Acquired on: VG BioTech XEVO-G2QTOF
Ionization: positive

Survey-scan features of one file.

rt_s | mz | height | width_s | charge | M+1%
383 | 113.018 | 4.9e2 | 1 | - | -
384 | 171.993 | 5.3e2 | 2 | - | -
384 | 137.989 | 4.2e2 | 1 | - | -
385 | 154.991 | 6.2e2 | 7 | - | -
385 | 110.520 | 3.9e2 | 0 | - | -
386 | 141.983 | 3.5e2 | 2 | - | -
386 | 113.965 | 5.7e2 | 5 | - | -
386 | 199.986 | 3.6e2 | 1 | - | -
387 | 112.520 | 3.7e2 | 3 | - | -
387 | 141.960 | 8.5e2 | 7 | - | -
387 | 156.967 | 4.5e2 | 1 | - | -
388 | 113.020 | 3.7e2 | 1 | - | -
388 | 90.503 | 5.0e2 | 2 | - | -
388 | 139.988 | 5.8e2 | 2 | - | -
388 | 171.151 | 3.4e2 | 1 | - | -
389 | 199.990 | 4.8e2 | 6 | - | -
389 | 158.004 | 5.0e2 | 3 | - | -
389 | 156.967 | 4.5e2 | 1 | - | -
389 | 113.018 | 5.3e2 | 1 | - | -
390 | 436.238 | 4.1e2 | 1 | - | -
390 | 154.989 | 3.4e2 | 1 | - | -
390 | 98.513 | 3.4e2 | 2 | - | -
390 | 159.965 | 4.6e2 | 1 | - | -
390 | 436.233 | 4.4e2 | 2 | - | -
391 | 110.522 | 5.0e2 | 1 | - | -
391 | 90.503 | 3.9e2 | 1 | - | -
391 | 159.961 | 3.5e2 | 1 | - | -
392 | 96.961 | 4.8e2 | 0 | - | -
392 | 98.513 | 4.3e2 | 0 | - | -
392 | 186.981 | 3.8e2 | 2 | - | -
392 | 91.502 | 4.0e2 | 1 | - | -
392 | 154.991 | 5.2e2 | 2 | - | -
392 | 90.507 | 7.9e2 | 2 | - | -
392 | 169.975 | 6.7e2 | 2 | - | -
393 | 199.990 | 5.2e2 | 1 | - | -
393 | 90.503 | 4.9e2 | 1 | - | -
393 | 171.994 | 6.7e2 | 4 | - | -
393 | 139.989 | 6.0e2 | 4 | - | -
393 | 110.521 | 5.0e2 | 2 | - | -
393 | 112.520 | 3.9e2 | 1 | - | -
394 | 184.987 | 8.2e2 | 7 | - | -
395 | 90.503 | 4.4e2 | 1 | - | -
396 | 171.150 | 3.8e2 | 1 | - | -
396 | 91.503 | 3.7e2 | 3 | - | -
396 | 159.966 | 3.4e2 | 1 | - | -
397 | 199.986 | 4.4e2 | 1 | - | -
397 | 158.001 | 4.4e2 | 2 | - | -
397 | 111.522 | 7.2e2 | 2 | - | -
397 | 137.988 | 4.3e2 | 3 | - | -
397 | 184.985 | 6.5e2 | 2 | - | -
397 | 186.982 | 3.8e2 | 1 | 1 | 20
398 | 141.983 | 4.0e2 | 1 | - | -
398 | 171.148 | 4.4e2 | 0 | - | -
398 | 182.984 | 7.2e2 | 1 | - | -
398 | 99.514 | 3.6e2 | 1 | - | -
399 | 227.125 | 7.6e2 | 2 | 1 | 21
399 | 156.967 | 3.7e2 | 2 | - | -
400 | 182.988 | 7.7e2 | 1 | 1 | 13
400 | 137.989 | 5.8e2 | 1 | - | -
400 | 98.513 | 4.1e2 | 1 | - | -
400 | 199.989 | 4.8e2 | 4 | - | -
400 | 182.984 | 8.1e2 | 2 | - | -
400 | 112.520 | 4.1e2 | 1 | - | -
400 | 90.508 | 5.3e2 | 1 | - | -
401 | 110.522 | 4.4e2 | 2 | - | -
401 | 116.072 | 7.8e2 | 1 | - | -
401 | 113.017 | 5.9e2 | 1 | - | -
402 | 110.519 | 3.8e2 | 0 | - | -
402 | 89.509 | 7.7e2 | 1 | - | -
403 | 158.003 | 4.9e2 | 3 | - | -
403 | 90.500 | 3.6e2 | 1 | - | -
404 | 96.962 | 4.3e2 | 3 | - | -
404 | 184.987 | 8.1e2 | 2 | - | -
404 | 154.992 | 5.5e2 | 6 | - | -
404 | 279.095 | 3.5e2 | 0 | - | -
404 | 110.522 | 4.9e2 | 1 | - | -
404 | 182.969 | 3.8e2 | 1 | - | -
404 | 169.978 | 8.4e2 | 5 | - | -
405 | 111.985 | 3.5e2 | 3 | - | -
405 | 113.017 | 4.4e2 | 1 | - | -
405 | 98.512 | 3.8e2 | 1 | - | -
405 | 141.984 | 3.6e2 | 2 | - | -
405 | 171.150 | 3.6e2 | 3 | - | -
405 | 159.965 | 4.3e2 | 3 | - | -
407 | 171.992 | 5.0e2 | 2 | - | -
407 | 171.995 | 6.6e2 | 2 | - | -
407 | 113.017 | 3.7e2 | 1 | - | -
407 | 98.513 | 3.8e2 | 4 | - | -
408 | 113.965 | 5.4e2 | 1 | - | -
408 | 140.996 | 3.4e2 | 1 | - | -
408 | 156.967 | 3.4e2 | 2 | - | -
408 | 111.985 | 3.5e2 | 2 | - | -
409 | 90.505 | 6.6e2 | 1 | - | -
410 | 171.993 | 5.9e2 | 2 | - | -
410 | 241.885 | 3.4e2 | 3 | - | -
410 | 112.521 | 4.2e2 | 1 | - | -
410 | 137.989 | 5.0e2 | 5 | - | -
411 | 91.506 | 4.2e2 | 2 | - | -
411 | 113.018 | 4.8e2 | 2 | - | -
411 | 113.964 | 5.4e2 | 4 | - | -
412 | 171.149 | 4.3e2 | 1 | - | -
412 | 110.522 | 4.7e2 | 1 | - | -
412 | 113.016 | 3.7e2 | 2 | - | -
413 | 258.888 | 3.7e2 | 0 | - | -
413 | 91.505 | 3.9e2 | 1 | - | -
414 | 199.987 | 5.5e2 | 3 | - | -
414 | 154.991 | 5.0e2 | 4 | - | -
414 | 111.985 | 3.7e2 | 1 | - | -
415 | 186.983 | 4.6e2 | 1 | - | -
415 | 90.502 | 4.8e2 | 1 | - | -
415 | 158.004 | 6.3e2 | 2 | - | -
415 | 98.512 | 4.1e2 | 3 | - | -
415 | 110.522 | 4.2e2 | 2 | - | -
415 | 171.991 | 3.6e2 | 1 | - | -
415 | 112.519 | 4.1e2 | 1 | - | -
416 | 156.967 | 3.4e2 | 4 | - | -
417 | 113.020 | 3.9e2 | 1 | - | -
417 | 91.504 | 3.7e2 | 2 | - | -
417 | 154.991 | 4.1e2 | 2 | - | -
418 | 130.008 | 4.2e2 | 1 | - | -
418 | 112.517 | 3.9e2 | 1 | - | -
418 | 181.123 | 8.4e2 | 4 | - | -
418 | 90.507 | 7.5e2 | 3 | - | -
419 | 158.004 | 3.7e2 | 1 | - | -
419 | 111.986 | 4.0e2 | 1 | - | -
419 | 112.520 | 4.5e2 | 1 | - | -
419 | 137.987 | 4.2e2 | 1 | - | -
419 | 274.275 | 3.4e2 | 2 | - | -
419 | 199.990 | 4.7e2 | 1 | - | -
419 | 159.964 | 4.6e2 | 3 | - | -
419 | 199.987 | 4.4e2 | 2 | - | -
419 | 141.983 | 3.6e2 | 2 | - | -
420 | 186.982 | 3.7e2 | 4 | - | -
420 | 110.522 | 4.5e2 | 1 | - | -
420 | 98.513 | 4.1e2 | 1 | - | -
420 | 90.509 | 6.8e2 | 1 | - | -
420 | 113.018 | 4.4e2 | 3 | - | -
420 | 158.005 | 4.0e2 | 1 | - | -
421 | 175.149 | 3.6e2 | 1 | - | -
421 | 159.965 | 3.6e2 | 1 | - | -
421 | 199.991 | 3.5e2 | 1 | - | -
421 | 111.522 | 8.2e2 | 7 | - | -
421 | 154.991 | 5.4e2 | 9 | - | -
422 | 110.523 | 3.8e2 | 2 | - | -
422 | 158.003 | 3.9e2 | 1 | - | -
422 | 96.962 | 4.4e2 | 3 | - | -
423 | 112.520 | 6.2e2 | 0 | - | -
423 | 193.158 | 4.7e2 | 1 | - | -
423 | 186.984 | 3.6e2 | 1 | - | -
423 | 130.009 | 3.6e2 | 1 | - | -
423 | 171.995 | 5.6e2 | 1 | - | -
423 | 186.981 | 4.1e2 | 1 | - | -
423 | 159.964 | 3.4e2 | 2 | - | -
423 | 241.885 | 3.8e2 | 1 | - | -
424 | 137.989 | 4.0e2 | 1 | - | -
424 | 171.149 | 3.8e2 | 1 | - | -
424 | 112.520 | 6.0e2 | 1 | - | -
424 | 211.171 | 4.1e2 | 2 | - | -
425 | 193.159 | 5.5e2 | 1 | - | -
425 | 156.966 | 5.1e2 | 4 | - | -
425 | 171.152 | 3.6e2 | 1 | - | -
426 | 111.520 | 5.9e2 | 1 | - | -
426 | 241.886 | 3.6e2 | 0 | - | -
427 | 515.190 | 3.6e2 | 2 | - | -
427 | 158.005 | 4.9e2 | 1 | - | -
427 | 182.986 | 8.0e2 | 3 | - | -
427 | 211.169 | 3.6e2 | 1 | - | -
427 | 141.985 | 3.4e2 | 2 | - | -
428 | 171.150 | 5.7e2 | 1 | - | -
428 | 98.514 | 3.5e2 | 1 | - | -
428 | 163.113 | 3.8e2 | 1 | - | -
428 | 241.884 | 4.2e2 | 1 | - | -
428 | 110.522 | 3.4e2 | 4 | - | -
428 | 89.505 | 5.7e2 | 1 | - | -
428 | 112.519 | 4.9e2 | 2 | - | -
428 | 182.983 | 6.2e2 | 1 | - | -
429 | 128.952 | 7.5e2 | 10 | - | -
429 | 139.986 | 6.2e2 | 1 | - | -
429 | 515.192 | 5.7e2 | 1 | 2 | 33
429 | 113.017 | 5.1e2 | 4 | - | -
429 | 113.964 | 6.9e2 | 3 | - | -
429 | 169.980 | 5.8e2 | 1 | - | -
430 | 91.502 | 3.6e2 | 2 | - | -
430 | 199.989 | 4.8e2 | 2 | - | -
430 | 156.967 | 3.4e2 | 1 | - | -
430 | 228.192 | 4.6e2 | 1 | - | -
430 | 102.129 | 3.4e2 | 2 | - | -
430 | 141.962 | 4.7e2 | 1 | - | -
430 | 140.996 | 3.7e2 | 0 | - | -
431 | 199.134 | 6.1e2 | 4 | - | -
431 | 112.520 | 4.2e2 | 1 | - | -
431 | 111.521 | 8.3e2 | 1 | - | -
431 | 159.967 | 4.2e2 | 1 | - | -
431 | 184.962 | 3.6e2 | 0 | - | -
431 | 199.135 | 3.4e2 | 1 | - | -
432 | 154.992 | 4.8e2 | 4 | - | -
432 | 156.991 | 3.8e2 | 2 | - | -
432 | 141.984 | 3.6e2 | 3 | - | -
432 | 91.504 | 4.7e2 | 1 | - | -
432 | 158.004 | 3.8e2 | 2 | - | -
433 | 111.523 | 7.0e2 | 3 | - | -
433 | 258.279 | 4.0e2 | 2 | - | -
433 | 110.522 | 3.7e2 | 2 | - | -
434 | 130.008 | 3.7e2 | 1 | - | -
434 | 199.988 | 4.8e2 | 2 | - | -
435 | 169.979 | 7.2e2 | 5 | - | -
435 | 258.282 | 3.5e2 | 1 | - | -
436 | 113.962 | 4.1e2 | 1 | - | -
436 | 159.962 | 3.4e2 | 2 | - | -
436 | 111.520 | 5.4e2 | 0 | - | -
437 | 171.150 | 4.2e2 | 2 | - | -
438 | 113.017 | 5.4e2 | 2 | - | -
438 | 130.008 | 3.4e2 | 2 | - | -
438 | 171.993 | 4.7e2 | 3 | - | -
438 | 111.522 | 7.4e2 | 3 | - | -
438 | 199.987 | 5.1e2 | 1 | - | -
439 | 214.091 | 5.0e2 | 3 | - | -
439 | 154.991 | 4.6e2 | 7 | - | -
439 | 141.984 | 3.7e2 | 4 | - | -
439 | 325.238 | 4.6e2 | 6 | 1 | 32
439 | 110.524 | 4.5e2 | 1 | - | -
439 | 90.507 | 8.0e2 | 7 | - | -
439 | 171.991 | 3.8e2 | 1 | - | -
439 | 186.984 | 3.7e2 | 1 | - | -
440 | 184.986 | 8.4e2 | 6 | - | -
440 | 434.161 | 4.6e2 | 3 | - | -
440 | 241.886 | 4.1e2 | 1 | - | -
440 | 137.988 | 5.9e2 | 1 | - | -
440 | 141.985 | 3.5e2 | 3 | - | -
441 | 158.003 | 3.9e2 | 2 | - | -
441 | 171.995 | 4.8e2 | 1 | - | -
441 | 140.995 | 3.5e2 | 0 | - | -
441 | 184.984 | 7.4e2 | 0 | - | -
441 | 434.164 | 4.7e2 | 1 | 1 | 33
441 | 140.999 | 3.7e2 | 2 | - | -
442 | 171.992 | 4.1e2 | 0 | - | -
442 | 98.513 | 3.9e2 | 1 | - | -
442 | 113.018 | 5.3e2 | 2 | - | -
442 | 90.509 | 4.2e2 | 1 | - | -
442 | 159.964 | 4.1e2 | 1 | - | -
442 | 228.272 | 3.6e2 | 1 | - | -
443 | 282.910 | 3.4e2 | 1 | - | -
443 | 186.980 | 3.7e2 | 1 | - | -
443 | 91.505 | 5.0e2 | 1 | - | -
443 | 199.987 | 4.8e2 | 3 | - | -
443 | 154.991 | 4.3e2 | 2 | - | -
443 | 182.987 | 7.2e2 | 1 | - | -
444 | 110.521 | 4.7e2 | 2 | - | -
444 | 158.004 | 3.9e2 | 2 | - | -
445 | 141.983 | 3.5e2 | 1 | - | -
445 | 112.519 | 5.2e2 | 1 | - | -
445 | 171.993 | 4.2e2 | 4 | - | -
445 | 102.128 | 4.0e2 | 1 | - | -
446 | 228.271 | 5.3e2 | 1 | - | -
446 | 199.990 | 4.4e2 | 1 | - | -
446 | 141.984 | 3.4e2 | 1 | - | -
446 | 154.993 | 3.8e2 | 1 | - | -
447 | 186.981 | 3.5e2 | 3 | - | -
447 | 110.520 | 3.6e2 | 1 | - | -
447 | 141.983 | 3.4e2 | 2 | - | -
447 | 158.004 | 4.6e2 | 1 | - | -
447 | 90.504 | 6.0e2 | 1 | - | -
447 | 171.149 | 3.6e2 | 1 | - | -
448 | 112.520 | 4.6e2 | 2 | - | -
448 | 109.523 | 4.4e2 | 1 | - | -
448 | 113.965 | 4.2e2 | 3 | - | -
448 | 186.980 | 3.6e2 | 1 | 1 | 15
449 | 112.518 | 4.6e2 | 2 | - | -
449 | 434.157 | 3.4e2 | 1 | 1 | 29
449 | 131.534 | 3.6e2 | 1 | - | -
450 | 91.505 | 3.6e2 | 2 | - | -
450 | 184.982 | 5.1e2 | 1 | - | -
450 | 154.991 | 5.0e2 | 3 | - | -
450 | 110.522 | 4.0e2 | 1 | - | -
450 | 171.996 | 3.9e2 | 1 | - | -
451 | 113.964 | 4.0e2 | 1 | - | -
451 | 90.507 | 8.8e2 | 5 | - | -
451 | 137.987 | 4.9e2 | 1 | - | -
451 | 182.963 | 3.6e2 | 1 | - | -
452 | 182.982 | 4.4e2 | 1 | - | -
452 | 91.505 | 4.4e2 | 1 | - | -
452 | 110.524 | 3.6e2 | 1 | - | -
453 | 186.983 | 5.2e2 | 1 | - | -
453 | 241.885 | 3.5e2 | 4 | - | -
453 | 199.990 | 4.7e2 | 3 | - | -
454 | 141.961 | 5.8e2 | 1 | - | -
454 | 110.523 | 3.8e2 | 1 | - | -
454 | 171.153 | 3.7e2 | 2 | - | -
455 | 154.991 | 4.1e2 | 2 | - | -
455 | 137.986 | 4.0e2 | 1 | - | -
455 | 113.965 | 4.2e2 | 6 | - | -
455 | 110.521 | 3.9e2 | 1 | - | -
455 | 186.985 | 4.1e2 | 1 | - | -
455 | 137.988 | 4.0e2 | 1 | - | -
455 | 102.129 | 3.7e2 | 1 | - | -
456 | 91.503 | 4.4e2 | 1 | - | -
456 | 141.982 | 4.3e2 | 3 | - | -
456 | 199.989 | 4.2e2 | 3 | - | -
456 | 90.503 | 5.3e2 | 1 | - | -
456 | 112.522 | 3.4e2 | 1 | - | -
456 | 182.987 | 7.3e2 | 6 | - | -
456 | 112.520 | 5.9e2 | 1 | - | -
457 | 169.978 | 6.7e2 | 10 | - | -
457 | 171.994 | 4.6e2 | 2 | - | -
457 | 199.990 | 3.8e2 | 4 | - | -
457 | 156.966 | 3.5e2 | 1 | - | -
458 | 141.984 | 3.9e2 | 2 | - | -
458 | 141.958 | 5.3e2 | 1 | - | -
458 | 91.502 | 3.7e2 | 1 | - | -
458 | 353.134 | 3.9e2 | 1 | 1 | 35
458 | 354.130 | 3.7e2 | 0 | - | -
459 | 140.996 | 3.5e2 | 3 | - | -
459 | 98.514 | 4.5e2 | 0 | - | -
459 | 325.238 | 7.0e2 | 4 | - | -
459 | 171.150 | 3.7e2 | 3 | - | -
460 | 154.991 | 4.8e2 | 4 | - | -
460 | 110.522 | 4.0e2 | 1 | - | -
460 | 171.994 | 4.8e2 | 4 | - | -
460 | 91.506 | 4.5e2 | 1 | - | -
460 | 353.134 | 3.6e2 | 1 | - | -
461 | 143.959 | 3.4e2 | 1 | - | -
461 | 91.503 | 4.7e2 | 1 | - | -
461 | 186.983 | 4.0e2 | 5 | - | -
461 | 353.140 | 5.0e2 | 4 | - | -
462 | 178.056 | 3.4e2 | 1 | - | -
462 | 113.018 | 6.3e2 | 1 | - | -
462 | 325.240 | 6.8e2 | 2 | - | -
462 | 102.130 | 4.0e2 | 2 | - | -
463 | 150.030 | 4.9e2 | 1 | - | -
463 | 223.990 | 3.4e2 | 1 | - | -
463 | 112.520 | 6.4e2 | 2 | - | -
463 | 233.194 | 3.5e2 | 1 | - | -
463 | 91.505 | 5.2e2 | 2 | - | -
464 | 128.952 | 6.7e2 | 5 | - | -
464 | 158.004 | 4.6e2 | 1 | - | -
464 | 154.992 | 4.8e2 | 2 | - | -
464 | 307.227 | 3.9e2 | 2 | - | -
464 | 98.511 | 3.6e2 | 1 | - | -
465 | 448.247 | 4.0e2 | 1 | - | -
465 | 171.995 | 3.7e2 | 3 | - | -
465 | 102.130 | 5.2e2 | 1 | - | -
466 | 448.251 | 4.1e2 | 1 | - | -
466 | 90.502 | 6.6e2 | 1 | - | -
466 | 199.989 | 5.4e2 | 0 | - | -
466 | 98.513 | 4.6e2 | 1 | - | -
466 | 448.244 | 4.3e2 | 1 | - | -
466 | 91.502 | 4.3e2 | 1 | - | -
466 | 186.987 | 3.6e2 | 2 | - | -
467 | 171.993 | 4.5e2 | 6 | - | -
467 | 491.298 | 6.5e2 | 6 | - | -
467 | 448.250 | 3.6e2 | 3 | - | -
467 | 182.964 | 3.4e2 | 3 | - | -
469 | 159.965 | 3.4e2 | 2 | - | -
469 | 141.960 | 6.8e2 | 5 | 1 | 17
469 | 199.990 | 4.6e2 | 4 | - | -
470 | 171.151 | 4.5e2 | 1 | - | -
470 | 336.288 | 5.1e2 | 1 | - | -
470 | 158.004 | 3.9e2 | 3 | - | -
471 | 186.981 | 3.7e2 | 7 | - | -
471 | 137.988 | 3.7e2 | 1 | - | -
471 | 233.191 | 4.6e2 | 1 | - | -
472 | 171.992 | 5.3e2 | 3 | - | -
472 | 137.985 | 4.0e2 | 0 | - | -
473 | 113.965 | 4.3e2 | 1 | - | -
473 | 91.505 | 6.3e2 | 3 | - | -
473 | 90.502 | 3.4e2 | 2 | - | -
473 | 325.239 | 8.1e2 | 6 | - | -
474 | 186.983 | 4.9e2 | 2 | - | -
474 | 336.294 | 4.8e2 | 2 | - | -
474 | 98.513 | 3.6e2 | 3 | - | -
475 | 140.996 | 3.6e2 | 3 | - | -
475 | 141.959 | 6.1e2 | 3 | - | -
475 | 448.251 | 4.3e2 | 1 | - | -
475 | 353.135 | 4.2e2 | 2 | - | -
475 | 141.985 | 4.7e2 | 1 | - | -
476 | 199.991 | 3.7e2 | 1 | - | -
476 | 154.991 | 6.0e2 | 1 | - | -
476 | 141.959 | 7.3e2 | 1 | - | -
476 | 171.150 | 3.5e2 | 1 | - | -
477 | 491.300 | 5.4e2 | 1 | - | -
477 | 186.980 | 3.6e2 | 1 | - | -
477 | 140.995 | 4.8e2 | 0 | - | -
478 | 448.246 | 4.6e2 | 4 | - | -
478 | 141.961 | 4.5e2 | 1 | - | -
478 | 98.514 | 3.5e2 | 1 | - | -
478 | 182.986 | 7.4e2 | 7 | - | -
478 | 137.988 | 3.7e2 | 2 | - | -
478 | 491.302 | 6.0e2 | 1 | - | -
478 | 141.984 | 4.3e2 | 4 | - | -
478 | 199.989 | 3.6e2 | 3 | - | -
478 | 113.018 | 6.6e2 | 1 | - | -
478 | 158.005 | 3.7e2 | 1 | - | -
479 | 140.997 | 3.7e2 | 2 | - | -
479 | 491.294 | 6.5e2 | 1 | - | -
479 | 110.522 | 4.1e2 | 1 | - | -
479 | 91.504 | 6.3e2 | 0 | - | -
479 | 186.983 | 5.7e2 | 3 | - | -
480 | 143.958 | 4.0e2 | 1 | - | -
480 | 113.964 | 3.7e2 | 3 | - | -
480 | 491.297 | 6.4e2 | 3 | - | -
